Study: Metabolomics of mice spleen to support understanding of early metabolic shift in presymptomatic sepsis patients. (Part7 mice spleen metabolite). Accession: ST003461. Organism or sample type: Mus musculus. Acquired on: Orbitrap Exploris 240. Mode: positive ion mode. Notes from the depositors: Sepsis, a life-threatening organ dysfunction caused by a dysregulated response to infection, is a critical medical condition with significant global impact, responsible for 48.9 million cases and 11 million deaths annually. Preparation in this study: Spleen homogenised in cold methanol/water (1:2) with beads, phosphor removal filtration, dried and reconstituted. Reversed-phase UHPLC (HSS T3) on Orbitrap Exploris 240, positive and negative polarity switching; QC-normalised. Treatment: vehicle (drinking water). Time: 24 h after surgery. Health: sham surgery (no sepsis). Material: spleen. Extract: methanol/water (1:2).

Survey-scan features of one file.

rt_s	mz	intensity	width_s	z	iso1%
364	350.171	9.1e5	5	-	-
364	116.071	8.7e5	15	-	-
364	657.038	7.3e5	3	3	84
364	456.766	7.1e5	3	2	58
364	652.700	6.8e5	3	-	-
364	453.258	5.3e5	3	-	-
364	376.724	5.1e5	4	2	43
364	583.336	4.6e5	4	-	-
364	207.113	4.0e5	3	-	-
364	686.360	3.5e5	3	-	-
365	302.111	3.2e6	3	-	-
365	700.069	2.5e6	5	3	124
365	302.219	1.8e6	3	-	-
365	638.031	1.6e6	3	3	116
365	606.877	1.5e6	3	2	78
365	543.386	1.3e6	2	-	-
365	413.240	1.1e6	3	1	20
365	675.726	9.6e5	3	3	97
365	694.376	9.6e5	3	2	73
365	817.947	8.3e5	3	2	81
365	407.265	8.2e5	5	1	27
365	807.932	6.8e5	3	2	88
365	435.271	6.4e5	3	-	-
365	546.305	6.0e5	3	-	-
365	525.554	4.5e5	4	-	-
365	401.714	4.4e5	3	-	-
365	344.181	4.4e5	3	-	-
365	251.137	4.3e5	14	-	-
365	331.197	3.4e5	3	-	-
365	533.309	3.4e5	3	-	-
365	404.920	3.3e5	3	-	-
365	135.102	3.2e5	6	-	-
365	463.255	3.2e5	3	-	-
365	372.190	2.4e6	3	2	42
365	263.103	1.6e6	3	-	-
365	584.304	1.4e6	3	-	-
365	300.199	8.7e5	3	2	41
365	347.208	7.5e5	3	-	-
365	430.266	6.2e5	3	-	-
365	743.373	5.6e5	3	-	-
365	393.211	5.3e5	3	-	-
365	585.822	3.6e5	3	-	-
366	378.202	2.3e6	6	1	22
366	532.253	2.1e6	3	2	46
366	413.222	1.3e6	2	-	-
366	599.391	1.0e6	4	1	37
366	597.329	8.3e5	3	2	56
366	603.574	6.9e5	3	-	-
366	603.323	6.7e5	2	2	79
366	804.096	6.7e5	2	3	135
366	318.148	6.4e5	4	-	-
366	758.408	5.9e5	3	3	112
366	400.184	3.9e5	4	-	-
367	86.096	2.3e6	2	-	-
367	359.265	2.0e6	3	1	19
367	562.381	1.6e6	3	-	-
367	314.207	1.3e6	3	-	-
367	560.366	1.2e6	3	1	28
367	613.298	1.2e6	3	2	61
367	277.118	6.2e5	3	-	-
367	185.165	6.0e5	3	-	-
367	65.205	5.2e5	3	-	-
367	316.127	4.8e5	3	-	-
367	435.224	3.7e5	3	-	-
367	370.174	3.3e5	3	-	-
367	449.262	3.2e5	3	-	-
367	699.405	2.9e6	3	3	115
367	223.108	2.3e6	3	-	-
367	261.144	2.1e6	3	-	-
367	525.056	1.7e6	3	-	-
367	524.806	1.3e6	3	2	63
367	666.383	1.3e6	3	3	113
367	290.171	8.8e5	3	-	-
367	502.289	8.6e5	3	-	-
367	313.187	8.0e5	3	-	-
367	375.214	7.2e5	2	-	-
367	625.367	6.1e5	3	-	-
367	498.741	6.1e5	3	-	-
367	406.214	5.8e5	3	-	-
367	676.357	4.1e5	3	-	-
367	779.446	3.6e5	3	-	-
367	892.718	3.4e5	3	-	-
367	892.516	3.2e5	3	-	-
368	310.140	1.0e6	3	-	-
368	132.102	8.6e5	4	-	-
368	225.121	6.2e5	3	-	-
368	357.213	4.7e5	6	-	-
368	694.385	3.1e5	3	-	-
368	493.306	2.9e5	3	-	-
369	579.275	3.1e6	3	1	28
369	284.101	1.8e6	3	-	-
369	640.839	1.7e6	3	2	69
369	507.244	1.6e6	3	2	61
369	276.134	1.6e6	4	1	11
369	414.236	9.7e5	3	3	49
369	707.737	8.4e5	3	3	91
369	283.176	8.2e5	3	-	-
369	288.192	3.2e5	5	-	-
369	374.169	2.6e6	3	1	21
369	159.065	2.4e6	5	1	11
369	387.272	2.1e6	3	-	-
369	661.336	1.8e6	3	2	66
369	602.333	1.3e6	3	2	59
369	441.227	1.2e6	3	-	-
369	461.333	1.2e6	3	1	22
369	523.230	1.1e6	3	-	-
369	227.079	1.0e6	3	-	-
369	631.330	8.0e5	3	-	-
369	159.092	7.9e5	3	-	-
369	307.708	7.3e5	3	-	-
369	474.743	6.6e5	3	2	58
369	580.334	6.3e5	3	-	-
369	585.292	6.0e5	3	3	117
369	490.267	4.9e5	3	-	-
369	483.315	4.4e5	3	-	-
369	305.022	3.9e5	3	-	-
369	459.318	3.8e5	4	-	-
369	592.829	3.5e5	3	2	110
370	714.451	2.8e6	3	1	33
370	295.165	2.5e6	3	1	18
370	773.762	2.5e6	3	3	139
370	580.824	2.4e6	3	-	-
370	580.573	1.7e6	3	2	72
370	253.152	1.4e6	6	-	-
370	716.740	1.1e6	3	3	100
370	357.729	1.0e6	3	-	-
370	373.245	9.6e5	2	-	-
370	527.780	7.3e5	2	2	72
370	368.229	6.3e5	3	-	-
370	72.081	6.2e5	3	-	-
370	130.086	6.0e5	3	-	-
370	736.432	3.6e5	3	-	-
371	497.741	2.3e6	3	2	53
371	324.155	1.6e6	3	-	-
371	567.069	1.4e6	3	-	-
371	570.072	1.3e6	3	-	-
371	637.870	1.2e6	3	2	62
371	759.426	1.1e6	3	3	136
371	528.245	1.1e6	3	-	-
371	421.285	9.9e5	3	-	-
371	425.583	9.8e5	3	-	-
371	693.060	9.3e5	3	-	-
371	117.055	8.8e5	3	-	-
371	584.077	8.2e5	3	2	57
371	408.722	7.9e5	3	-	-
371	693.729	6.5e5	3	-	-
371	584.327	6.4e5	3	-	-
371	336.179	6.0e5	3	-	-
371	671.351	5.6e5	5	-	-
371	150.058	4.8e5	5	-	-
371	392.712	4.7e5	6	-	-
371	312.153	4.3e5	3	-	-
371	586.759	4.2e5	3	-	-
371	778.434	4.1e5	3	3	116
371	538.057	3.6e5	3	-	-
371	134.081	2.9e5	3	-	-
371	201.123	2.9e5	6	-	-
371	259.105	2.1e6	3	1	14
371	192.069	1.7e6	3	-	-
371	426.235	1.4e6	3	2	52
371	144.066	1.3e6	3	-	-
371	473.240	1.1e6	3	-	-
371	358.198	8.8e5	3	-	-
371	120.081	6.6e5	4	-	-
371	174.058	6.4e5	3	-	-
371	191.118	6.3e5	2	-	-
371	414.214	5.8e5	3	-	-
371	214.051	5.6e5	3	-	-
371	673.370	5.5e5	3	-	-
371	648.361	5.2e5	3	-	-
371	468.269	4.9e5	3	-	-
371	906.496	4.9e5	3	3	155
371	209.138	3.2e5	3	-	-
372	446.232	2.1e6	3	2	52
372	304.187	1.6e6	4	-	-
372	374.721	1.4e6	3	2	44
372	401.203	1.3e6	3	-	-
372	732.374	1.2e6	3	2	88
372	316.127	1.1e6	3	-	-
372	249.123	1.1e6	3	-	-
372	748.435	8.6e5	3	-	-
372	649.346	8.6e5	3	3	78
372	326.169	8.4e5	3	-	-
372	185.128	8.4e5	3	-	-
372	496.288	5.4e5	3	-	-
372	529.287	4.5e5	3	-	-
372	444.318	4.2e5	3	-	-
372	282.142	3.9e5	5	-	-
372	74.060	3.8e5	3	-	-
373	265.122	2.5e6	3	-	-
373	243.134	1.2e6	3	-	-
373	450.234	1.2e6	3	-	-
373	431.706	9.7e5	3	2	54
373	580.302	9.0e5	3	-	-
373	752.454	8.5e5	3	2	77
373	402.235	8.5e5	3	-	-
373	704.821	7.6e5	3	2	91
373	168.099	6.6e5	3	-	-
373	544.297	6.6e5	3	-	-
373	596.271	6.5e5	3	2	71
373	593.679	5.9e5	3	-	-
373	692.917	5.9e5	3	2	81
373	472.324	5.0e5	5	-	-
373	143.081	4.9e5	3	-	-
373	817.440	4.7e5	5	-	-
373	472.217	4.6e5	3	-	-
373	300.700	4.5e5	3	-	-
373	452.790	4.4e5	2	-	-
373	572.312	3.8e5	5	1	60
373	613.833	3.2e5	3	-	-
373	427.257	3.2e5	3	-	-
373	379.877	3.0e6	3	3	53
373	501.972	1.7e6	3	3	96
373	599.390	1.5e6	3	1	43
373	394.197	1.1e6	3	-	-
373	749.383	8.5e5	3	-	-
373	603.782	6.4e5	3	-	-
373	669.304	6.3e5	3	2	60
373	456.269	4.7e5	3	-	-
373	663.613	4.2e5	3	-	-
373	685.272	4.0e5	3	-	-
373	387.296	4.0e5	4	-	-
373	215.139	3.1e5	4	-	-
374	561.788	2.7e6	3	2	58
374	647.397	1.3e6	3	3	100
374	389.240	1.0e6	3	-	-
374	763.082	9.4e5	2	3	123
374	507.724	8.5e5	3	2	48
374	308.197	8.3e5	3	-	-
374	572.563	6.3e5	3	-	-
374	792.402	2.9e5	4	-	-
375	553.823	2.9e6	3	-	-
375	396.706	2.6e6	3	2	44
375	553.572	2.5e6	3	2	69
375	485.772	1.7e6	3	2	53
375	250.681	1.2e6	3	-	-
375	463.724	9.2e5	3	2	61
375	333.156	7.2e5	3	-	-
375	572.813	7.0e5	3	-	-
375	528.811	4.0e5	3	2	77
375	607.329	3.5e5	3	-	-
375	416.756	3.3e5	6	-	-
375	261.127	1.9e6	3	-	-
375	391.198	1.4e6	3	-	-
375	625.788	1.1e6	3	2	74
375	650.362	1.1e6	3	3	106
375	580.805	1.0e6	5	2	64
375	641.756	9.6e5	3	2	81
375	314.208	8.9e5	3	-	-
375	525.555	7.8e5	3	-	-
375	343.198	7.6e5	4	-	-
375	332.218	6.7e5	3	-	-
375	417.527	6.3e5	3	-	-
375	707.400	5.6e5	3	-	-
375	371.229	4.4e5	3	-	-
375	652.747	4.1e5	3	-	-
375	724.888	3.1e5	3	-	-
375	365.180	2.9e5	5	-	-
376	538.962	2.9e6	3	3	80
376	492.779	2.6e6	3	2	58
376	408.685	2.5e6	3	2	36
376	761.438	1.9e6	3	3	141
376	296.158	1.8e6	3	-	-
376	807.939	1.7e6	3	2	72
376	185.128	1.5e6	3	-	-
376	705.076	1.1e6	3	-	-
376	403.556	9.7e5	3	3	60
376	593.340	6.0e5	5	-	-
376	769.753	5.7e5	3	-	-
376	675.403	5.2e5	2	3	121
376	275.180	4.9e5	5	-	-
376	597.810	4.2e5	3	-	-
376	593.833	3.5e5	4	-	-
377	762.093	3.0e6	3	3	130
377	572.071	1.5e6	3	-	-
377	573.817	1.3e6	3	2	60
377	520.252	1.3e6	3	3	98
377	246.170	1.2e6	3	-	-
377	729.081	1.1e6	3	3	110
377	779.874	9.7e5	3	-	-
377	568.818	9.5e5	3	-	-
377	571.821	9.3e5	3	-	-
377	297.144	8.4e5	3	-	-
377	804.443	7.1e5	3	-	-
377	495.250	6.9e5	3	-	-
377	607.307	5.8e5	3	-	-
377	460.313	5.7e5	4	-	-
377	423.260	4.7e5	4	-	-
377	855.471	4.6e5	3	-	-
377	842.771	4.4e5	3	-	-
377	566.076	4.2e5	3	-	-
377	397.245	4.0e5	6	-	-
377	401.240	3.2e5	3	-	-
377	826.123	3.1e5	3	-	-
377	558.812	2.7e5	3	-	-
377	643.301	2.0e6	3	2	62
377	555.314	1.4e6	3	2	38
377	438.714	1.1e6	3	-	-
377	70.257	1.1e6	3	-	-
377	568.567	9.5e5	3	-	-
377	641.856	8.0e5	3	-	-
377	496.907	7.9e5	3	-	-
377	315.132	7.5e5	3	-	-
377	791.101	6.7e5	3	3	138
377	548.968	6.4e5	3	-	-
377	659.268	6.1e5	3	2	87
378	761.364	3.2e6	3	2	80
378	507.912	1.9e6	3	3	75
378	777.332	1.6e6	3	2	72
378	527.355	1.4e6	3	-	-
378	83.376	1.3e6	2	-	-
378	577.291	1.2e6	3	-	-
378	518.891	8.6e5	3	-	-
378	786.766	8.2e5	3	-	-
378	744.355	6.3e5	3	-	-
378	561.320	6.0e5	3	-	-
378	788.324	5.4e5	3	-	-
378	463.774	4.3e5	3	-	-
379	780.941	1.7e6	3	2	75
379	658.690	1.4e6	3	3	75
379	743.456	1.2e6	3	3	117
379	324.190	9.7e5	3	-	-
379	512.769	9.6e5	3	-	-
379	441.788	8.7e5	4	2	60
379	346.713	8.4e5	3	-	-
379	358.208	4.5e5	3	-	-
379	359.229	4.4e5	3	-	-
379	787.433	3.8e5	3	-	-
379	579.313	3.7e5	4	-	-
379	227.175	3.7e5	5	-	-
379	267.134	3.0e6	3	-	-
379	330.142	1.9e6	3	-	-
379	213.160	1.9e6	3	-	-
379	532.371	1.7e6	3	-	-
379	496.276	1.6e6	3	3	105
379	132.102	1.3e6	3	-	-
379	886.142	1.3e6	3	3	114
379	538.324	1.1e6	2	-	-
379	390.212	1.0e6	3	-	-
379	552.337	1.0e6	3	-	-
379	331.095	9.9e5	3	-	-
379	232.167	9.2e5	3	-	-
379	346.211	9.2e5	3	-	-
379	185.165	9.1e5	3	-	-
379	896.789	8.6e5	3	-	-
379	269.126	7.8e5	3	-	-
379	924.477	7.4e5	3	-	-
379	575.085	7.4e5	3	-	-
379	691.414	7.2e5	3	-	-
379	924.679	6.4e5	3	-	-
379	574.835	5.7e5	3	-	-
379	924.880	5.6e5	3	-	-
379	925.079	5.1e5	3	-	-
379	528.493	4.1e5	3	-	-
379	687.033	4.0e5	4	3	129
379	169.086	2.8e5	5	-	-
380	443.883	3.2e6	3	3	62
380	527.892	2.7e6	3	-	-
380	467.286	2.6e6	2	-	-
380	665.321	2.3e6	3	2	78
380	909.228	2.2e6	3	-	-
380	295.165	2.1e6	3	-	-
380	908.978	1.8e6	3	2	95
380	528.093	1.8e6	3	-	-
380	762.452	1.6e6	2	1	36
380	781.771	1.5e6	3	3	158
380	665.109	1.5e6	3	2	41
380	527.692	1.3e6	3	-	-
380	673.093	1.1e6	3	2	59
380	492.298	1.0e6	3	-	-
380	727.385	1.0e6	3	-	-
380	664.858	1.0e6	3	2	102
380	402.200	9.5e5	3	-	-
380	528.293	9.4e5	4	-	-
380	766.111	9.0e5	3	3	161
380	727.786	8.7e5	3	-	-
380	672.842	8.6e5	3	2	115
380	727.586	8.4e5	3	-	-
380	598.319	8.2e5	3	-	-
380	73.319	8.0e5	3	-	-
380	908.729	7.5e5	3	1	86
380	73.263	7.1e5	3	-	-
380	770.733	6.8e5	3	-	-
380	187.108	6.4e5	5	-	-
380	904.450	5.7e5	3	-	-
380	897.121	5.6e5	3	3	114
380	727.183	4.3e5	3	-	-
380	730.589	4.2e5	3	-	-
380	338.148	4.1e5	4	-	-
380	586.580	3.8e5	3	-	-
381	452.730	2.5e6	3	2	40
381	729.350	1.9e6	3	2	77
381	836.416	1.8e6	3	2	87
381	907.826	1.6e6	3	3	121
381	486.569	1.6e6	3	3	83
381	538.285	1.6e6	3	2	43
381	353.722	1.4e6	3	2	45
381	259.105	1.4e6	3	-	-
381	269.095	1.3e6	3	-	-
381	584.300	1.3e6	3	-	-
